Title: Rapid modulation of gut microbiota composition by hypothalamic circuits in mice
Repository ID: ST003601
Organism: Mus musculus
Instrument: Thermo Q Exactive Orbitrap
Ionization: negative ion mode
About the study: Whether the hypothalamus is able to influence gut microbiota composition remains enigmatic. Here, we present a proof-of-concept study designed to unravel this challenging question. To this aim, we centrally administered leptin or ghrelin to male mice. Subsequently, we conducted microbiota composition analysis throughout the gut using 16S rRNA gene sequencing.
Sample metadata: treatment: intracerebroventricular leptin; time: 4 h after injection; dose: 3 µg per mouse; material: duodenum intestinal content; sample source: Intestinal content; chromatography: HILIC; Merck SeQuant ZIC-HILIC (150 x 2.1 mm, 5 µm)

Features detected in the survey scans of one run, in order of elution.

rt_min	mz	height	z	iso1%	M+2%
20.31	215.8809	1.1e5	-	-	-
20.31	145.9428	1.0e5	-	-	-
20.31	182.9973	9.9e4	-	-	-
20.31	92.0107	8.4e4	-	-	-
20.31	179.9037	4.8e4	-	-	-
20.31	319.8897	4.3e4	-	-	-
20.31	196.8936	4.0e4	-	-	-
20.31	183.0053	2.9e4	-	-	-
20.36	172.9422	2.9e4	-	-	-
20.36	147.9713	2.9e4	-	-	-
20.42	259.9334	1.4e5	-	-	-
20.42	388.8740	3.8e4	-	-	-
20.42	145.0882	2.2e4	-	-	-
20.47	218.9828	2.2e5	-	-	-
20.47	208.9362	2.1e5	-	-	-
20.47	235.9725	7.7e4	-	-	-
20.47	244.9857	4.1e4	-	-	-
20.47	144.9245	4.0e4	-	-	-
20.52	321.9043	7.3e4	-	-	-
20.52	166.9253	5.6e4	-	-	-
20.58	242.9436	3.9e5	-	-	-
20.58	164.9283	1.9e5	-	-	-
20.58	304.9139	1.8e5	-	-	-
20.58	310.9310	1.5e5	-	-	-
20.58	181.9184	9.3e4	-	-	-
20.58	286.9695	9.2e4	-	-	-
20.58	372.9017	7.7e4	-	-	-
20.58	91.9906	7.0e4	-	-	-
20.58	188.9725	5.5e4	-	-	-
20.58	337.8768	5.3e4	-	-	-
20.58	354.9574	4.5e4	-	-	-
20.58	300.9017	3.5e4	-	-	-
20.58	440.8885	3.5e4	-	-	-
20.58	194.1040	3.0e4	-	-	-
20.58	172.0987	2.8e4	-	-	-
20.63	191.9471	4.4e5	-	-	-
20.63	209.0672	2.4e5	-	-	-
20.63	146.9624	1.5e5	-	-	-
20.63	178.9500	7.7e4	-	-	-
20.63	327.9213	6.7e4	-	-	-
20.63	219.0149	6.0e4	-	-	-
20.63	210.9322	6.0e4	-	-	-
20.63	232.9149	5.5e4	-	-	-
20.63	313.9308	5.1e4	-	-	-
20.63	224.0413	4.3e4	-	-	-
20.63	126.9063	4.2e4	-	-	-
20.63	124.0415	3.5e4	-	-	-
20.63	348.9403	3.1e4	-	-	-
20.63	322.8870	2.9e4	-	-	-
20.63	294.8854	2.6e4	-	-	-
20.68	68.9958	3.6e5	-	-	-
20.68	225.9270	2.3e5	-	-	-
20.68	164.0727	1.3e5	-	-	-
20.68	148.0449	1.3e5	-	-	-
20.68	320.8865	7.3e4	-	-	-
20.68	187.0985	4.6e4	-	-	-
20.68	143.0724	4.6e4	-	-	-
20.68	378.9185	4.0e4	-	-	-
20.68	197.0676	3.0e4	-	-	-
20.74	303.9596	5.6e4	-	-	-
20.74	74.0249	4.3e4	-	-	-
20.74	110.0260	3.7e4	-	-	-
20.74	264.9342	3.2e4	-	-	-
20.79	176.9612	4.2e4	-	-	-
20.79	401.2916	2.8e4	-	-	-
20.79	171.1035	2.1e4	-	-	-
20.85	132.8691	5.5e5	-	-	-
20.85	276.9237	5.4e4	-	-	-
20.85	93.0107	5.1e4	-	-	-
20.85	113.0258	3.8e4	-	-	-
20.85	198.9082	3.7e4	-	-	-
20.85	154.0587	2.8e4	-	-	-
20.85	153.9010	2.6e4	-	-	-
20.90	91.0281	3.2e5	-	-	-
20.90	131.0725	9.7e4	-	-	-
20.90	138.8613	3.6e4	-	-	-
21.01	130.9934	5.7e4	-	-	-
21.01	423.2748	4.9e4	-	-	-
21.01	201.1252	3.2e4	-	-	-
21.06	129.0570	2.5e5	-	-	-
21.06	82.9465	5.9e4	-	-	-
21.06	236.0052	3.6e4	-	-	-
21.06	140.0366	3.3e4	-	-	-
21.06	176.8443	2.9e4	-	-	-
21.06	394.8913	2.6e4	-	-	-
21.12	68.9958	3.1e5	-	-	-
21.12	228.9991	1.7e5	-	-	-
21.12	178.8441	3.4e4	-	-	-
21.12	316.9483	3.2e4	-	-	-
21.12	213.9173	2.9e4	-	-	-
21.17	183.8492	5.0e4	-	-	-
21.17	191.8627	2.8e4	-	-	-
21.17	124.0415	2.7e4	-	-	-
21.17	145.0882	2.4e4	-	-	-
21.22	171.0785	4.6e4	-	-	-
21.22	102.9497	3.5e4	-	-	-
21.22	333.9384	3.3e4	-	-	-
21.22	160.9633	3.0e4	-	-	-
21.22	168.8371	2.8e4	-	-	-
21.28	98.0254	4.4e4	-	-	-
